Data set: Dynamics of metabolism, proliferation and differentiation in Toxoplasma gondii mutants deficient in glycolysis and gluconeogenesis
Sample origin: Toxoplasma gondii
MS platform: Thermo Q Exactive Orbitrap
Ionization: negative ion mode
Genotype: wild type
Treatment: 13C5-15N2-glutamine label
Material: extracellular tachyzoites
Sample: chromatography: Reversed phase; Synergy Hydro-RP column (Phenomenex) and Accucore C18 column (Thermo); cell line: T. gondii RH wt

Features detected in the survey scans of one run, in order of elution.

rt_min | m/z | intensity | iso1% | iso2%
11.86 | 497.115 | 3.7e4 | 26 | -
11.88 | 495.119 | 1.1e5 | 29 | -
11.90 | 344.151 | 5.0e4 | - | -
11.96 | 220.054 | 4.1e4 | - | -
11.98 | 693.235 | 1.9e5 | 41 | 34
11.98 | 704.267 | 5.2e4 | 30 | -
11.98 | 657.258 | 1.2e5 | 44 | 11
11.99 | 703.263 | 1.2e5 | - | -
12.08 | 395.117 | 4.3e4 | 28 | -
12.11 | 504.203 | 3.4e4 | - | -
12.12 | 367.130 | 4.1e4 | 23 | -
12.13 | 459.178 | 8.8e4 | - | -
12.18 | 495.155 | 1.3e5 | 35 | 27
12.20 | 159.102 | 1.5e5 | 10 | -
12.20 | 505.184 | 4.0e4 | 30 | -
12.24 | 344.979 | 9.0e4 | - | -
12.24 | 684.240 | 3.7e4 | - | -
12.25 | 683.237 | 1.1e5 | - | -
12.25 | 860.301 | 9.8e4 | 54 | -
12.26 | 553.233 | 1.3e5 | - | -
12.26 | 838.280 | 5.6e4 | - | -
12.26 | 517.256 | 5.1e4 | 34 | -
12.26 | 889.278 | 5.1e4 | 47 | -
12.27 | 555.230 | 4.4e4 | 35 | -
12.27 | 554.237 | 3.7e4 | - | -
12.27 | 815.265 | 3.5e4 | - | -
12.29 | 280.983 | 5.6e4 | - | -
12.29 | 249.067 | 1.7e5 | 18 | -
12.29 | 472.173 | 1.4e5 | - | -
12.29 | 424.137 | 1.2e5 | - | -
12.30 | 425.130 | 1.4e5 | 26 | -
12.31 | 433.162 | 2.3e5 | 24 | -
12.31 | 219.043 | 9.9e4 | 16 | -
12.32 | 657.258 | 3.6e5 | - | -
12.32 | 344.151 | 9.2e4 | 25 | -
12.32 | 565.210 | 7.7e4 | 39 | -
12.33 | 380.128 | 4.4e4 | 24 | 44
12.33 | 611.216 | 3.6e4 | 44 | -
12.33 | 658.261 | 1.5e5 | 28 | -
12.33 | 287.150 | 3.9e4 | - | -
12.33 | 252.103 | 4.0e4 | - | -
12.34 | 219.051 | 3.7e5 | - | -
12.34 | 215.129 | 2.8e5 | - | -
12.37 | 417.214 | 7.9e4 | 25 | -
12.37 | 216.132 | 3.4e4 | - | -
12.41 | 555.213 | 1.2e5 | 26 | -
12.41 | 563.262 | 7.1e4 | 30 | -
12.42 | 591.191 | 7.2e4 | 37 | 38
12.42 | 473.162 | 5.9e4 | 35 | -
12.43 | 275.187 | 4.5e4 | - | -
12.46 | 742.275 | 1.0e5 | 37 | 11
12.46 | 720.254 | 4.4e4 | 47 | -
12.46 | 771.251 | 4.2e4 | 45 | -
12.47 | 329.234 | 1.2e5 | 23 | -
12.47 | 528.276 | 1.2e5 | 33 | -
12.47 | 242.176 | 3.3e5 | 13 | -
12.47 | 183.004 | 4.9e4 | - | -
12.48 | 165.978 | 1.5e5 | - | -
12.51 | 447.188 | 4.4e4 | 29 | -
12.54 | 445.115 | 1.6e5 | 27 | -
12.62 | 223.097 | 5.8e4 | - | -
12.62 | 424.137 | 3.9e4 | - | -
12.63 | 425.130 | 4.9e4 | 25 | -
12.65 | 555.214 | 1.9e5 | 26 | -
12.70 | 645.293 | 4.0e4 | - | -
12.72 | 491.120 | 8.0e4 | 27 | -
12.72 | 481.092 | 6.5e4 | - | -
12.73 | 357.062 | 3.2e5 | 20 | -
12.74 | 186.103 | 4.4e4 | - | -
12.76 | 351.218 | 4.5e4 | - | -
12.78 | 432.233 | 4.7e4 | - | -
12.78 | 855.308 | 5.1e4 | 46 | -
12.79 | 431.229 | 2.0e5 | - | -
12.79 | 863.338 | 1.3e5 | 55 | -
12.80 | 817.332 | 7.2e4 | - | -
12.80 | 853.309 | 1.2e5 | 53 | -
12.81 | 818.335 | 3.8e4 | - | -
12.82 | 342.229 | 3.7e4 | - | -
12.83 | 152.034 | 5.6e4 | - | -
12.83 | 219.043 | 4.0e4 | - | -
12.84 | 395.231 | 3.6e4 | - | -
12.91 | 417.156 | 3.8e4 | - | -
12.92 | 523.186 | 3.8e4 | 32 | -
12.93 | 221.082 | 5.0e4 | - | -
12.94 | 453.133 | 6.4e4 | 26 | -
12.94 | 301.166 | 3.6e4 | - | -
12.95 | 463.162 | 5.8e4 | - | -
12.97 | 765.263 | 5.7e4 | 38 | -
12.97 | 330.980 | 4.0e4 | - | -
12.98 | 394.976 | 1.0e5 | - | -
13.02 | 285.127 | 5.8e4 | - | -
13.03 | 230.148 | 3.6e4 | - | -
13.04 | 489.177 | 3.8e4 | - | -
13.06 | 229.144 | 2.9e5 | - | -
13.07 | 394.227 | 1.9e5 | - | -
13.08 | 491.193 | 6.2e4 | 34 | -
13.08 | 179.071 | 4.9e4 | - | -
13.08 | 481.164 | 4.7e4 | 30 | -
13.14 | 269.140 | 7.2e4 | - | -
13.17 | 327.218 | 4.4e4 | - | -
13.17 | 301.166 | 4.5e4 | - | -
13.18 | 453.133 | 1.8e5 | 28 | 29
13.18 | 490.143 | 1.3e5 | 20 | 36
13.18 | 502.173 | 6.6e4 | - | -
13.19 | 463.162 | 1.8e5 | 25 | -
13.21 | 533.225 | 5.4e4 | 40 | -
13.28 | 449.151 | 8.9e4 | 26 | -
13.28 | 329.234 | 7.7e4 | - | -
13.29 | 173.118 | 2.8e5 | 10 | -
13.30 | 426.968 | 2.6e5 | - | -
13.31 | 537.202 | 1.4e5 | 34 | -
13.31 | 501.225 | 8.2e4 | - | -
13.31 | 481.164 | 3.5e4 | - | -
13.32 | 448.139 | 7.9e4 | - | -
13.32 | 539.199 | 4.2e4 | - | -
13.33 | 547.231 | 1.0e5 | 28 | -
13.33 | 429.203 | 8.5e4 | 31 | -
13.33 | 491.193 | 5.9e4 | 30 | -
13.33 | 415.152 | 4.8e4 | - | -
13.34 | 447.135 | 3.5e5 | - | -
13.34 | 295.109 | 1.1e5 | 19 | -
13.34 | 465.180 | 7.7e4 | 30 | 32
13.34 | 405.123 | 3.8e4 | - | -
13.35 | 490.143 | 8.5e4 | - | -
13.35 | 253.145 | 6.6e4 | - | -
13.35 | 484.269 | 5.1e4 | 36 | -
13.38 | 627.282 | 5.2e4 | - | -
13.38 | 540.332 | 4.9e4 | - | -
13.44 | 227.129 | 1.3e5 | 13 | -
13.46 | 387.287 | 5.4e4 | 22 | -
13.46 | 213.113 | 5.0e4 | - | -
13.48 | 340.213 | 4.7e4 | - | -
13.48 | 830.441 | 4.8e4 | - | -
13.48 | 330.049 | 4.0e4 | - | -
13.48 | 160.051 | 5.5e4 | - | -
13.53 | 154.898 | 4.0e4 | - | -
13.55 | 628.286 | 3.9e4 | 30 | -
13.56 | 315.182 | 1.2e5 | 23 | -
13.56 | 484.269 | 4.1e4 | - | -
13.57 | 627.282 | 1.0e5 | - | -
13.57 | 357.094 | 4.2e4 | - | -
13.58 | 221.118 | 6.1e4 | - | -
13.58 | 347.065 | 3.6e4 | - | -
13.58 | 289.106 | 1.1e5 | 15 | -
13.58 | 166.050 | 3.6e4 | - | -
13.60 | 237.091 | 9.5e4 | - | -
13.63 | 351.185 | 3.9e4 | - | -
13.66 | 437.138 | 7.3e4 | - | -
13.67 | 447.167 | 1.1e5 | 26 | -
13.67 | 444.973 | 9.8e4 | - | -
13.68 | 207.102 | 1.1e5 | - | -
13.69 | 251.093 | 1.2e5 | - | -
13.73 | 237.091 | 9.4e4 | - | -
13.74 | 183.102 | 4.1e4 | - | -
13.74 | 510.265 | 5.3e4 | 34 | -
13.77 | 315.834 | 6.6e4 | - | -
13.79 | 670.260 | 3.5e4 | 61 | -
13.85 | 266.989 | 1.0e5 | 19 | 36
13.85 | 566.348 | 5.4e4 | - | -
13.89 | 165.055 | 6.3e4 | - | -
13.89 | 437.138 | 1.4e5 | - | -
13.90 | 447.167 | 2.2e5 | 26 | -
13.90 | 439.134 | 4.1e4 | - | -
13.97 | 429.081 | 1.7e5 | - | -
13.99 | 430.084 | 4.7e4 | - | -
14.01 | 325.202 | 4.6e4 | - | -
14.01 | 254.148 | 4.9e4 | - | -
14.02 | 253.145 | 3.4e5 | - | -
14.02 | 249.113 | 9.5e4 | 18 | -
14.03 | 209.154 | 8.2e4 | 16 | -
14.05 | 398.115 | 6.0e4 | - | -
14.06 | 573.282 | 3.5e4 | 47 | -
14.07 | 397.112 | 2.6e5 | - | -
14.11 | 313.239 | 3.6e4 | - | -
14.12 | 491.193 | 4.9e4 | 33 | -
14.17 | 191.107 | 3.8e4 | - | -
14.18 | 177.091 | 1.1e5 | - | -
14.22 | 543.259 | 3.2e5 | 32 | -
14.24 | 329.234 | 4.8e4 | - | -
14.29 | 309.171 | 1.2e5 | - | -
14.29 | 187.133 | 2.8e5 | 12 | -
14.32 | 468.238 | 4.2e4 | - | -
14.34 | 549.105 | 7.8e4 | - | -
14.35 | 160.051 | 3.5e4 | - | -
14.38 | 237.091 | 1.8e5 | - | -
14.38 | 593.131 | 5.1e4 | - | -
14.38 | 315.001 | 5.4e4 | - | -
14.39 | 494.970 | 9.5e4 | - | -
14.41 | 570.278 | 2.3e5 | 27 | -
14.42 | 407.169 | 1.3e5 | - | -
14.42 | 352.159 | 4.7e4 | - | -
14.42 | 418.041 | 4.3e4 | - | -
14.42 | 450.300 | 4.1e4 | - | -
14.42 | 699.470 | 3.8e4 | - | -
14.42 | 182.896 | 3.7e4 | - | -
14.42 | 332.153 | 6.6e4 | - | -
14.42 | 356.172 | 5.5e4 | - | -
14.43 | 339.181 | 4.5e4 | - | -
14.43 | 411.090 | 3.7e4 | - | -
14.43 | 454.018 | 8.6e4 | - | -
14.43 | 423.134 | 6.0e4 | - | -
14.43 | 172.829 | 5.6e4 | - | -
14.44 | 419.049 | 5.6e4 | - | -
14.44 | 235.134 | 4.4e4 | - | -
14.44 | 351.135 | 2.2e5 | - | -
14.44 | 379.196 | 2.0e5 | - | -
14.44 | 477.323 | 1.3e5 | 34 | -
14.44 | 419.122 | 5.3e4 | - | -
14.45 | 220.146 | 3.0e5 | - | -
14.45 | 456.015 | 5.8e4 | 36 | -
14.45 | 242.148 | 6.3e4 | - | -
14.45 | 155.070 | 4.5e4 | - | -
14.46 | 429.151 | 8.8e4 | - | -
14.46 | 222.158 | 8.5e4 | - | -
14.46 | 353.132 | 7.8e4 | - | -
14.46 | 393.101 | 6.7e4 | - | -
14.46 | 409.093 | 4.6e4 | - | -
14.46 | 248.856 | 4.5e4 | - | -
14.46 | 400.174 | 7.5e4 | - | -
14.46 | 352.138 | 4.0e4 | - | -
14.47 | 170.832 | 9.0e4 | - | -
14.47 | 293.317 | 4.3e4 | - | -
14.47 | 408.173 | 3.8e4 | - | -
14.47 | 168.835 | 6.1e4 | - | -
14.47 | 453.299 | 4.0e4 | - | -
14.49 | 257.176 | 1.6e5 | - | -
14.49 | 401.294 | 4.3e4 | - | -
14.51 | 237.091 | 6.3e4 | - | -
14.52 | 411.323 | 6.7e4 | - | -
14.53 | 113.060 | 5.4e4 | - | -
14.55 | 169.833 | 6.4e4 | - | -
14.56 | 215.010 | 6.0e4 | - | -
14.56 | 411.094 | 3.8e4 | - | -
14.57 | 268.801 | 5.0e4 | - | -
14.57 | 343.213 | 3.8e4 | - | -
14.57 | 424.248 | 1.5e5 | - | -
14.59 | 425.251 | 3.4e4 | - | -
14.60 | 207.139 | 1.3e5 | - | -
14.64 | 265.851 | 7.5e4 | - | -
14.65 | 529.256 | 9.1e4 | 32 | -
14.67 | 278.829 | 7.4e4 | - | -
14.67 | 601.326 | 5.5e4 | - | -
14.68 | 317.831 | 5.7e4 | - | -
14.68 | 117.928 | 3.5e4 | - | -
14.72 | 557.274 | 3.6e4 | - | -
14.73 | 264.124 | 3.9e4 | - | -
14.75 | 498.263 | 1.2e5 | 31 | -
14.75 | 167.836 | 5.9e4 | - | -
14.76 | 213.149 | 3.6e4 | - | -
14.77 | 364.005 | 5.2e4 | - | -
14.78 | 495.257 | 1.2e5 | 20 | -
14.79 | 556.269 | 3.8e4 | - | -
14.79 | 262.075 | 7.8e4 | 21 | -
14.80 | 360.276 | 5.3e4 | - | -
14.81 | 309.171 | 2.1e5 | 20 | -
14.81 | 169.050 | 4.5e4 | - | -
14.81 | 424.248 | 1.4e5 | - | -
14.81 | 256.822 | 5.5e4 | - | -
14.82 | 116.927 | 2.1e5 | - | -
14.82 | 162.019 | 4.2e4 | - | -
14.83 | 504.268 | 7.4e4 | - | -
14.83 | 503.275 | 5.7e4 | - | -
14.83 | 280.826 | 5.0e4 | - | -
14.83 | 551.312 | 4.0e4 | - | -
14.84 | 425.251 | 3.4e4 | - | -
14.85 | 580.288 | 9.5e4 | 29 | -
14.85 | 594.323 | 8.8e4 | 35 | -
14.85 | 536.300 | 4.6e4 | 39 | -
14.85 | 502.272 | 2.0e5 | - | -
14.87 | 237.091 | 1.1e5 | - | -
14.89 | 378.242 | 5.2e4 | - | -
14.90 | 317.140 | 5.7e4 | - | -
14.90 | 374.245 | 1.3e5 | 24 | -
14.90 | 410.222 | 6.1e4 | 34 | 29
14.90 | 439.213 | 5.3e4 | - | -
14.91 | 205.839 | 1.3e5 | - | -
14.91 | 459.262 | 9.9e4 | 27 | -
14.91 | 343.213 | 6.7e4 | - | -
14.92 | 433.228 | 3.4e4 | - | -
14.93 | 277.010 | 3.9e4 | - | -
14.93 | 421.156 | 3.7e5 | - | -
14.93 | 423.152 | 1.1e5 | - | -
14.93 | 287.223 | 6.3e4 | - | -
14.93 | 258.819 | 5.7e4 | - | -
14.94 | 497.397 | 6.8e4 | - | -
14.94 | 470.196 | 1.2e5 | 26 | -
14.94 | 221.842 | 1.0e5 | - | -
14.94 | 223.170 | 5.3e4 | - | -
14.94 | 493.285 | 4.1e4 | - | -
14.95 | 422.159 | 7.7e4 | - | -
14.96 | 518.252 | 5.1e4 | - | -
14.96 | 261.813 | 3.6e4 | - | -
14.97 | 116.927 | 2.3e5 | - | -
14.98 | 482.316 | 1.1e5 | - | -
14.99 | 264.124 | 4.8e4 | - | -
14.99 | 586.316 | 3.9e4 | - | -
14.99 | 253.827 | 5.7e4 | - | -
15.00 | 237.091 | 2.7e5 | - | -
15.00 | 309.171 | 2.3e5 | - | -
15.00 | 267.848 | 4.8e4 | - | -
15.00 | 217.865 | 4.6e4 | - | -
15.01 | 310.174 | 4.8e4 | - | -
15.01 | 219.845 | 1.5e5 | - | -
15.03 | 255.160 | 4.8e4 | - | -
15.03 | 187.842 | 8.0e4 | - | -
15.04 | 237.091 | 2.6e5 | - | -
15.04 | 544.967 | 1.4e5 | - | -
15.05 | 489.284 | 4.9e4 | - | -
15.06 | 568.363 | 1.8e5 | - | -
15.06 | 161.842 | 1.3e5 | - | -
15.06 | 580.288 | 8.3e4 | 40 | -
15.07 | 502.271 | 1.8e5 | - | -
15.07 | 304.862 | 5.5e4 | - | -
15.07 | 325.054 | 5.2e4 | - | -
15.07 | 207.836 | 1.2e5 | - | -
15.07 | 504.268 | 6.2e4 | - | -
15.07 | 163.003 | 3.5e4 | - | -
15.08 | 687.277 | 4.1e4 | - | -
15.08 | 503.275 | 4.9e4 | - | -
15.08 | 527.355 | 4.6e4 | - | -
15.09 | 123.008 | 5.8e4 | - | -
15.10 | 644.293 | 5.4e4 | - | -
15.10 | 362.876 | 4.8e4 | - | -
15.11 | 538.270 | 6.6e4 | - | -
15.11 | 415.318 | 4.4e4 | - | -
15.12 | 252.852 | 3.7e4 | - | -
15.12 | 237.091 | 2.1e5 | - | -
15.12 | 163.839 | 1.1e5 | - | -
15.12 | 643.290 | 1.4e5 | - | -
15.12 | 600.325 | 1.1e5 | - | -
15.12 | 548.298 | 9.8e4 | - | -
15.12 | 596.294 | 6.3e4 | - | -
15.13 | 554.347 | 4.3e4 | - | -
15.14 | 165.836 | 4.8e4 | - | -
15.15 | 526.352 | 1.4e5 | - | -
15.16 | 287.223 | 4.8e4 | - | -
15.16 | 599.320 | 2.9e5 | - | -
15.16 | 506.326 | 7.3e4 | - | -
15.16 | 159.859 | 4.1e4 | - | -
15.16 | 607.290 | 3.6e4 | - | -
15.17 | 413.997 | 4.8e4 | - | -
15.18 | 271.192 | 1.2e5 | - | -
15.19 | 193.065 | 9.4e4 | - | -
15.20 | 569.366 | 6.3e4 | - | -
15.21 | 528.287 | 2.4e5 | - | -
15.21 | 341.000 | 2.0e5 | - | -
15.21 | 195.138 | 1.8e5 | - | -
15.21 | 502.339 | 6.7e4 | - | -
15.21 | 380.258 | 5.7e4 | - | -
15.22 | 138.859 | 5.2e4 | - | -
15.22 | 596.274 | 3.4e4 | - | -
15.22 | 540.321 | 1.2e5 | - | -
15.22 | 606.304 | 9.8e4 | 29 | -
15.23 | 201.149 | 1.5e5 | - | -
15.23 | 328.981 | 1.4e5 | - | -
15.23 | 240.132 | 1.3e5 | - | -
15.23 | 249.113 | 7.4e4 | - | -
15.23 | 529.290 | 6.9e4 | - | -
15.23 | 577.327 | 4.6e4 | - | -
15.24 | 225.113 | 4.2e4 | - | -
15.24 | 197.118 | 4.0e4 | - | -
15.25 | 215.868 | 6.4e4 | - | -
15.25 | 134.048 | 5.1e4 | - | -
15.25 | 135.044 | 3.6e4 | - | -
15.25 | 239.087 | 3.6e4 | - | -
15.25 | 313.239 | 1.0e5 | - | -
15.25 | 556.326 | 4.5e4 | - | -
15.25 | 301.158 | 7.3e4 | - | -
15.25 | 530.284 | 7.2e4 | - | -
15.26 | 181.852 | 5.6e4 | - | -
15.26 | 305.079 | 4.6e4 | - | -
15.26 | 251.071 | 3.7e4 | - | -
15.26 | 350.982 | 9.0e4 | - | -
15.26 | 479.338 | 4.2e4 | - | -
15.27 | 520.269 | 2.0e5 | - | -
15.27 | 193.065 | 4.7e4 | - | -
15.27 | 478.294 | 4.5e4 | - | -
15.27 | 483.319 | 4.3e4 | - | -
15.28 | 521.272 | 5.5e4 | - | -
15.29 | 182.896 | 6.7e4 | - | -
15.29 | 232.931 | 4.1e4 | - | -
15.29 | 158.846 | 3.0e5 | - | -
15.29 | 336.859 | 5.2e4 | - | -
15.29 | 595.290 | 1.8e5 | - | -
15.29 | 186.085 | 3.5e4 | - | -
15.30 | 645.306 | 1.5e5 | - | -
15.30 | 294.179 | 7.2e4 | - | -
15.30 | 252.778 | 5.3e4 | - | -
15.30 | 189.931 | 4.7e4 | - | -
15.30 | 549.165 | 4.1e4 | - | -
15.30 | 551.162 | 3.4e4 | - | -
15.30 | 667.356 | 3.5e5 | 34 | 12
15.30 | 390.269 | 8.4e4 | - | -
15.31 | 293.176 | 3.1e5 | - | -
15.31 | 269.176 | 3.8e4 | - | -
15.32 | 141.867 | 8.3e4 | - | -
15.32 | 103.919 | 4.5e4 | - | -
15.33 | 299.919 | 3.4e4 | - | -
15.33 | 170.870 | 2.1e5 | - | -
15.33 | 657.327 | 5.4e4 | - | -
